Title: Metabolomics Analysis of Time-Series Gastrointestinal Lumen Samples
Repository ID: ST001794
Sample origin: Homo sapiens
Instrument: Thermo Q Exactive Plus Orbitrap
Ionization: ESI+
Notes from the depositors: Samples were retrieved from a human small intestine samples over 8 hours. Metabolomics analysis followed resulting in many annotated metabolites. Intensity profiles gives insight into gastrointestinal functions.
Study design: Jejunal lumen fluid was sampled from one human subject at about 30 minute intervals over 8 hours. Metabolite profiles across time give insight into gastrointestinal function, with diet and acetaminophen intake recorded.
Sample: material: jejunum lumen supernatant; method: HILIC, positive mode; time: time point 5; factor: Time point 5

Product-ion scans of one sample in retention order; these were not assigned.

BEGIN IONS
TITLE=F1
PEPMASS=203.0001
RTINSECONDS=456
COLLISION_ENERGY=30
203.053 100
203.098 1
END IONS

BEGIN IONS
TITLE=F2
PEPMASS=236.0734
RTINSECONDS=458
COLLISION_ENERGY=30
104.107 45
111.050 8
141.001 38
219.048 100
236.073 33
END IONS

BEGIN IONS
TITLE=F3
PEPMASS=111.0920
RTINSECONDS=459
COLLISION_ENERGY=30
70.065 23
111.092 100
END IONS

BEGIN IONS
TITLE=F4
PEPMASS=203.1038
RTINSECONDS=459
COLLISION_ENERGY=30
50.761 100
END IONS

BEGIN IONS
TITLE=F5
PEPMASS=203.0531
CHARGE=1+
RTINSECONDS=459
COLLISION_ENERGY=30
203.053 100
203.099 1
END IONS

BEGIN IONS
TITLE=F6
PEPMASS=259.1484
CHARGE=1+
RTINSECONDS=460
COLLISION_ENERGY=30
61.553 100
61.907 77
77.208 88
91.600 84
95.412 94
125.798 90
END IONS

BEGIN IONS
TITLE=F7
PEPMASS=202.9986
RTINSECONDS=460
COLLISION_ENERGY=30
203.053 100
END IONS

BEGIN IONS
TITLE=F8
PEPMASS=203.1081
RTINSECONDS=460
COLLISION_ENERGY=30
203.053 100
203.099 1
END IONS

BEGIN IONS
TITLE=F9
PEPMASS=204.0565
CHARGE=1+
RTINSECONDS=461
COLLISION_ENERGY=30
51.012 1
51.015 1
204.057 100
END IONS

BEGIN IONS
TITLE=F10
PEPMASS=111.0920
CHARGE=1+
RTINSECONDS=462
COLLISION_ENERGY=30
70.065 21
111.092 100
END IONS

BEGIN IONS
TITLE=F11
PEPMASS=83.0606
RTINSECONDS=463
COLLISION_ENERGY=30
83.061 100
END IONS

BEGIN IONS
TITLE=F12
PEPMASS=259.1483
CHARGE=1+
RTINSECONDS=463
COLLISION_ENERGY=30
111.058 70
137.115 81
223.029 77
245.736 100
END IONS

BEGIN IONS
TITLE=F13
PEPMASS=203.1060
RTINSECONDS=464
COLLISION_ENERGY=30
203.053 100
203.097 1
END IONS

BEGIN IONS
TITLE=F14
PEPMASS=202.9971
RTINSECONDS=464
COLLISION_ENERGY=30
50.761 100
END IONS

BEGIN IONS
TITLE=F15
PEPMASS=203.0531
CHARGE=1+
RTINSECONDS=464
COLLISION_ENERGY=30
203.053 100
203.098 1
END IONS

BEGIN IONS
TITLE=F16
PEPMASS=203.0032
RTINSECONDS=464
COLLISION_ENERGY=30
50.761 100
END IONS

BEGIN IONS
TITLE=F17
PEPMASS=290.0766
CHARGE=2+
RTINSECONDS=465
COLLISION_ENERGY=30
126.746 2
146.024 4
155.029 19
161.029 2
164.034 3
170.034 8
173.028 2
191.039 13
200.045 100
200.547 8
END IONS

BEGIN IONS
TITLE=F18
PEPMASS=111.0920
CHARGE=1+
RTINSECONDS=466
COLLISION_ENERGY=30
70.065 22
111.092 100
END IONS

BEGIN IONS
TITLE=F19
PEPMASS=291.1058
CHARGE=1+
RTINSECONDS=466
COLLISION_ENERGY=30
56.952 1
201.052 4
291.106 100
END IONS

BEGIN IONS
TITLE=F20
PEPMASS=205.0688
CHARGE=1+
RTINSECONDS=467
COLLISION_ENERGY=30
205.069 100
END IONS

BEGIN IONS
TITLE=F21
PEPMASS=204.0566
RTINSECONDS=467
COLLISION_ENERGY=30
51.015 1
105.889 1
114.055 1
147.862 1
204.057 100
END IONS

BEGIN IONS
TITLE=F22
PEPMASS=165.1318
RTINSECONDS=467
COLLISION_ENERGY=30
85.029 3
103.039 15
105.110 4
123.044 1
165.132 100
END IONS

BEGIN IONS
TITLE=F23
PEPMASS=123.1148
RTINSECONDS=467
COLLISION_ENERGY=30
77.109 100
77.122 1
123.115 32
END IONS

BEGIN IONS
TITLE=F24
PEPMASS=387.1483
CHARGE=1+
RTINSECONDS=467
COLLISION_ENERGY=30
205.069 100
END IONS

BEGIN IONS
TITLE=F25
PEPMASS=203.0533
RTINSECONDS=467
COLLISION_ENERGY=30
86.097 3
203.053 100
END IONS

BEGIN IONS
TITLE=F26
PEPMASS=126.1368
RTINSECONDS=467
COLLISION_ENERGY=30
62.936 19
126.137 100
END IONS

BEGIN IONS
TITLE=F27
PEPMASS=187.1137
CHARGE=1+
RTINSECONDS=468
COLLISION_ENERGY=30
88.022 1
125.021 100
142.099 2
143.032 2
187.114 33
END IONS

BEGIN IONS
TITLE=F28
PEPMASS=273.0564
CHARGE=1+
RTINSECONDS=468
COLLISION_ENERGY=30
205.069 100
227.051 15
END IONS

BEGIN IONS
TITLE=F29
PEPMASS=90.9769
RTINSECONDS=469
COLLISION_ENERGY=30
60.082 100
64.700 93
END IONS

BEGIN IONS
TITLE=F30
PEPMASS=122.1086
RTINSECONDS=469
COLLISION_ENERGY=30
76.103 100
122.109 32
END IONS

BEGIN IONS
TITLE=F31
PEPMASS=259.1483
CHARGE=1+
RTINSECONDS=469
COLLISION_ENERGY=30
55.817 81
55.930 91
65.195 81
79.449 86
90.892 88
171.063 100
END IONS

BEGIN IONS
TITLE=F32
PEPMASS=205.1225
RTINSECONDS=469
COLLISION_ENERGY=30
205.023 1
205.069 100
END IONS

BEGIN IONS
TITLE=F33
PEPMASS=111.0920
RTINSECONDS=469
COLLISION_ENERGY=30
70.065 22
111.092 100
END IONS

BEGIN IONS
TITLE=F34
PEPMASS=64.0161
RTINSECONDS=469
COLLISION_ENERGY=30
50.484 95
53.987 100
53.991 91
60.318 97
END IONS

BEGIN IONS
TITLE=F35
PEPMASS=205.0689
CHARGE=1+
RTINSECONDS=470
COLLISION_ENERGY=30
205.069 100
205.116 1
END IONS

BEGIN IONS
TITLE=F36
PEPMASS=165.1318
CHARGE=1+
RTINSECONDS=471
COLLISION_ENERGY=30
85.029 3
103.039 15
105.110 3
165.132 100
END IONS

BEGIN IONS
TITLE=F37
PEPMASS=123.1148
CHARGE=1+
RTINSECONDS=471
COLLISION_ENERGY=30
77.109 100
123.115 33
END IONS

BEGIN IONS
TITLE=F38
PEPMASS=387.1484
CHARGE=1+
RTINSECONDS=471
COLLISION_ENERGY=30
205.069 100
END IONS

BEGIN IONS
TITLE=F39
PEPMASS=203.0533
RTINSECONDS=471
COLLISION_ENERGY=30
86.097 6
100.076 3
126.092 1
132.102 1
203.053 100
END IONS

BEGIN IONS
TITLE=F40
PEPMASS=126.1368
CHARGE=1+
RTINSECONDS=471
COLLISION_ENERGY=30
62.098 5
80.131 100
126.137 1
END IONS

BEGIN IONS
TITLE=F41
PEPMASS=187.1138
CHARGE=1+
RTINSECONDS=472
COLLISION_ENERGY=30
125.021 100
143.031 3
187.114 33
END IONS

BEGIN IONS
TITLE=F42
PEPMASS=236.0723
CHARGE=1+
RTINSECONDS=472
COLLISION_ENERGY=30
58.066 5
141.001 22
209.033 5
219.049 70
236.072 100
END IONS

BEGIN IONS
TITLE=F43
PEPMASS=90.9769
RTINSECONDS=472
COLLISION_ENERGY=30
62.982 100
END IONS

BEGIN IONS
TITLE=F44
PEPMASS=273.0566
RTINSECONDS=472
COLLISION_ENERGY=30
90.977 2
198.905 2
205.069 100
227.051 15
END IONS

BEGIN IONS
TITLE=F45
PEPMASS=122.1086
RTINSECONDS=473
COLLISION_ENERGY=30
76.103 100
79.054 1
94.065 2
122.108 31
END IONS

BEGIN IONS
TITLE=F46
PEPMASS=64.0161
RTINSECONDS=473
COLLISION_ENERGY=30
50.097 95
50.167 94
50.485 96
52.674 84
52.953 99
53.922 94
55.009 85
55.020 100
55.679 79
57.875 90
END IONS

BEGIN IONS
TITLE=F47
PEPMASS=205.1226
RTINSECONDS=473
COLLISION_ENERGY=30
205.023 1
205.069 100
205.126 1
END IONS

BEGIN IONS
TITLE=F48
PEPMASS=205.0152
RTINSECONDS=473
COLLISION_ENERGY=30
205.069 100
205.116 1
END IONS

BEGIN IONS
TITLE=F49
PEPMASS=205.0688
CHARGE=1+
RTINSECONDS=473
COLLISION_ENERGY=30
205.023 1
205.069 100
205.127 1
END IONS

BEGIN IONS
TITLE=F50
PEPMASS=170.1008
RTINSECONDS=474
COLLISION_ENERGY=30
64.967 1
83.890 1
92.050 1
93.058 1
95.049 2
124.112 1
125.116 2
141.001 2
170.100 100
END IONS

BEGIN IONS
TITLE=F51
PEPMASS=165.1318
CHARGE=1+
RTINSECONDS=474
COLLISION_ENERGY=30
85.029 3
103.039 15
105.110 4
165.132 100
END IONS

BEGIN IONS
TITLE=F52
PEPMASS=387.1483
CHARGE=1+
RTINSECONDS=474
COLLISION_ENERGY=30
205.069 100
END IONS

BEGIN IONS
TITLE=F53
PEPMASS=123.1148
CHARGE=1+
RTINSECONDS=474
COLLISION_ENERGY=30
77.109 100
77.120 1
123.115 32
END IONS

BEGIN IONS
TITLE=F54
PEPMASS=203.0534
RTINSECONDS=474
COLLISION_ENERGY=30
86.097 5
100.076 2
132.102 1
203.053 100
END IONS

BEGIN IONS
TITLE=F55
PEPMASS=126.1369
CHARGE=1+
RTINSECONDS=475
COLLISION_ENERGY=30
62.099 6
80.131 100
126.137 2
END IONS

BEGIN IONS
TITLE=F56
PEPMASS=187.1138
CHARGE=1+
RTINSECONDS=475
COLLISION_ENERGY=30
125.021 100
143.032 3
187.114 36
END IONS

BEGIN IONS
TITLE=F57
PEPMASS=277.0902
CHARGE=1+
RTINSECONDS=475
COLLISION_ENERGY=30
277.090 100
END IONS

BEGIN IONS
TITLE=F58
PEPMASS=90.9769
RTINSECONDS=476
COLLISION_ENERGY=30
54.046 100
61.885 77
70.437 97
71.295 82
77.712 75
END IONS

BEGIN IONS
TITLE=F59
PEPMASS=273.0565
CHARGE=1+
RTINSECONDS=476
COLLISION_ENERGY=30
139.071 1
205.069 100
227.051 15
END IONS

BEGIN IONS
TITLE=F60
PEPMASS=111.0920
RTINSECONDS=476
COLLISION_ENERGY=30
70.065 22
111.092 100
END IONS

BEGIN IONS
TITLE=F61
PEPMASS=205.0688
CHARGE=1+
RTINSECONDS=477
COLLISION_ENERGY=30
205.069 100
205.114 1
END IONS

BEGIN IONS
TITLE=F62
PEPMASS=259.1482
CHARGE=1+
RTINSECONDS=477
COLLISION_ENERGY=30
84.045 100
130.050 56
148.060 21
241.082 27
END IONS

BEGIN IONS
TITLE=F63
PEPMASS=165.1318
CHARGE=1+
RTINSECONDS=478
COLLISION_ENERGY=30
69.034 2
85.029 3
103.039 17
105.110 4
165.132 100
END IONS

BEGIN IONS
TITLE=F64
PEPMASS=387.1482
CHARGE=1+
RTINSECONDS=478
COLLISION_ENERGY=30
173.093 2
205.069 100
END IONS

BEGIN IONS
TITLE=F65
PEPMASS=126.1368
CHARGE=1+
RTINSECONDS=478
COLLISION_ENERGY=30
56.893 96
63.906 92
82.902 100
END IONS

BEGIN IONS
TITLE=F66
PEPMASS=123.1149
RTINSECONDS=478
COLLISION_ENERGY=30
77.109 100
123.115 36
END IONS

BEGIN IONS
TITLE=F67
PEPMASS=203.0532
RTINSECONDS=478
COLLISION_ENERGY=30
50.761 1
104.993 1
203.053 100
END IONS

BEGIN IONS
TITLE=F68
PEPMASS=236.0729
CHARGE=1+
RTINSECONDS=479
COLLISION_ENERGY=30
102.939 6
141.001 24
216.872 6
219.048 100
236.072 8
END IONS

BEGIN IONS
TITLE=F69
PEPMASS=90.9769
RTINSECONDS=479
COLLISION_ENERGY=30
50.291 72
51.919 80
56.620 100
75.021 94
END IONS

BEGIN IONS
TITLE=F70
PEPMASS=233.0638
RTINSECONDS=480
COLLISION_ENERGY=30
142.996 3
160.023 4
216.087 4
233.064 100
END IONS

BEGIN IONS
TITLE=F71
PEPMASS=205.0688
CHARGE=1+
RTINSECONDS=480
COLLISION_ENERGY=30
205.069 100
205.116 1
END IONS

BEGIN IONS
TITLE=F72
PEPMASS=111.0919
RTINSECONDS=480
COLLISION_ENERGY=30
70.065 22
111.092 100
END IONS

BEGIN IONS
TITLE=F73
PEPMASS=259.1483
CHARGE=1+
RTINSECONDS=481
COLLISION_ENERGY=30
106.007 64
129.173 62
201.031 83
201.050 100
END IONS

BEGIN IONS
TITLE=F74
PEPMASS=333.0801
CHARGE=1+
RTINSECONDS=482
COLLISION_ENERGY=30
315.069 1
333.080 100
END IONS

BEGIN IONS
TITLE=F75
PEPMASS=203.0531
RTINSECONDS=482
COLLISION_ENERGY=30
84.081 3
98.097 4
130.087 4
143.118 4
203.053 100
END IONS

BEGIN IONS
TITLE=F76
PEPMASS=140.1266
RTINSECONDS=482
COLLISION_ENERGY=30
74.097 3
98.079 4
98.097 3
99.100 5
112.095 5
112.144 2
116.972 6
133.885 2
140.127 100
END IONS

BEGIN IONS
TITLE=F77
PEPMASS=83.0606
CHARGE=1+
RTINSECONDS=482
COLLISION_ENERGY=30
56.050 2
83.061 100
END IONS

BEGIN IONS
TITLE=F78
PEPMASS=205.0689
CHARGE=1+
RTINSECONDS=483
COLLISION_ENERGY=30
205.010 1
205.069 100
END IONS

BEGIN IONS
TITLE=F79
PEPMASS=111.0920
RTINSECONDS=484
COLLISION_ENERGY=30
70.065 22
111.092 100
END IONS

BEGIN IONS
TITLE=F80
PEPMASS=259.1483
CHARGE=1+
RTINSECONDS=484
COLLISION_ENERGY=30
59.119 83
59.913 100
72.611 81
89.871 78
121.539 88
126.550 78
143.809 89
END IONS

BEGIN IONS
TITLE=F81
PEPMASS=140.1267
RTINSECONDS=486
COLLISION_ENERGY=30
98.080 4
99.100 10
112.095 10
116.972 5
140.127 100
END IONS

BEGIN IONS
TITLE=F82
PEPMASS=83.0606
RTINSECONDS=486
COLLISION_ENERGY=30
56.050 2
83.061 100
END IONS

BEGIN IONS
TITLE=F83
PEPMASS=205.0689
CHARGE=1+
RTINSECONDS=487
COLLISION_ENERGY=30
205.069 100
END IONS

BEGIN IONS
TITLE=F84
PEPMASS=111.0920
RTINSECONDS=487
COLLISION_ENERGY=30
70.065 20
111.092 100
END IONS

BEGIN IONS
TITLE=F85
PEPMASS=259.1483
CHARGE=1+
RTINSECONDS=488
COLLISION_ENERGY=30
54.939 76
55.482 72
58.620 70
75.740 81
77.263 78
131.772 75
202.501 100
END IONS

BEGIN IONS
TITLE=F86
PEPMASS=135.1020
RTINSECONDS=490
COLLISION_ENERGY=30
90.074 4
93.074 100
117.085 2
END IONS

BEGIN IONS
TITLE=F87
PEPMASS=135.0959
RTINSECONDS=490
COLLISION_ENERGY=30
90.074 4
93.074 100
117.085 3
118.069 1
135.096 70
END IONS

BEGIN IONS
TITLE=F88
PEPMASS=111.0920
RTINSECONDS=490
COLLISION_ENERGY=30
70.065 22
111.092 100
END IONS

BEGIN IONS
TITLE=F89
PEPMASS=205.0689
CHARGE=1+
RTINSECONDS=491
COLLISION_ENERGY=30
50.035 1
146.121 1
149.024 1
199.977 1
205.069 100
END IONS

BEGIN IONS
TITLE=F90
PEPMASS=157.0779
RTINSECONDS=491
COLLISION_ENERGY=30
113.108 10
114.092 9
139.067 100
157.078 6
END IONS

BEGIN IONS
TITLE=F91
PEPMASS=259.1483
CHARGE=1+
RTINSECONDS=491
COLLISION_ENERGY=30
50.882 50
89.446 51
101.297 52
109.304 59
109.353 48
116.733 48
166.321 50
185.682 55
201.046 100
252.531 49
END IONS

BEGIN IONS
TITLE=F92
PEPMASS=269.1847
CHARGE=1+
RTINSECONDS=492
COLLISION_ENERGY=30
93.074 7
135.096 100
156.027 2
END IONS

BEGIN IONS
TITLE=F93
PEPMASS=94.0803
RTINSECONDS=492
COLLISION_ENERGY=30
55.849 4
80.471 4
94.080 100
END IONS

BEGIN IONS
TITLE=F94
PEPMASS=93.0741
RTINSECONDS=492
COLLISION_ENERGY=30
85.122 5
93.074 100
END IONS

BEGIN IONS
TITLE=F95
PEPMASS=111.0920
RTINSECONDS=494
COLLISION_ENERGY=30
70.065 21
111.092 100
END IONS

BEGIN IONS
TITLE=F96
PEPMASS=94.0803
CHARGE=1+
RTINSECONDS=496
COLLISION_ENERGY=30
54.525 59
55.347 49
59.240 50
94.080 100
END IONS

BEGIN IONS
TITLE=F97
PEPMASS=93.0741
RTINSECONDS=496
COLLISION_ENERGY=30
52.037 68
78.153 77
93.074 100
END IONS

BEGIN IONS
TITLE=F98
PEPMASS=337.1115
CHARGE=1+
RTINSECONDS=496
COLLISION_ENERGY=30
205.069 8
337.111 100
END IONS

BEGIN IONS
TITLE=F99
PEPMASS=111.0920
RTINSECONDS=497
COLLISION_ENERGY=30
70.065 23
111.092 100
END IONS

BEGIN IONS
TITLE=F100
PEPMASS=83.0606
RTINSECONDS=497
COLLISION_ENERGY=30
56.050 2
83.061 100
END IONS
